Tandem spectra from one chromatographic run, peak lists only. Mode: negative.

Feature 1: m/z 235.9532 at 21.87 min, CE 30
61.9873  100%

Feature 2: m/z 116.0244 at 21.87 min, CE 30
116.0244  100%;
89.0134  12%;
65.0134  1%;
106.9728  1%;
93.0960  1%

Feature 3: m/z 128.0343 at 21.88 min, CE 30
128.0344  100%;
121.9413  6%;
114.9919  6%;
110.0875  5%

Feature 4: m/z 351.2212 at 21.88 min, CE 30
255.2328  100%;
116.9276  33%;
292.8917  19%;
274.8812  18%;
332.8442  11%;
314.8728  8%;
269.2121  8%

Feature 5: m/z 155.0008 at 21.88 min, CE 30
59.0127  100%

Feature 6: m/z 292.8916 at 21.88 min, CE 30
274.8808  100%;
292.8914  24%;
232.9244  21%

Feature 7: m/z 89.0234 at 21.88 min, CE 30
89.0234  100%;
71.0127  3%;
87.0078  3%;
81.4378  1%

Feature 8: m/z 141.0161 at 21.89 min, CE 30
59.0128  100%;
141.0196  58%;
91.9427  18%;
133.8626  16%;
73.0452  16%

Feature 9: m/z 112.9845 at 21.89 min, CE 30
68.9947  100%;
112.9846  8%

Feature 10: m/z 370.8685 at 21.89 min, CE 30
370.8687  100%;
352.8579  14%;
274.8807  1%;
292.8919  1%

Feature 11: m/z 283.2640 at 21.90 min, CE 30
283.2641  100%;
282.9561  1%

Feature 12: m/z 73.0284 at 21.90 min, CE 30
73.0284  100%

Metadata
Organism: Mus musculus
Mass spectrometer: Thermo Q Exactive HF-X Orbitrap
Extract: acetonitrile/methanol/water 4/4/2
Method: HILIC negative mode
Genotype: hepatic Pptc7 knockout
Material: Liver
Treatment: fasting 18 h
Study: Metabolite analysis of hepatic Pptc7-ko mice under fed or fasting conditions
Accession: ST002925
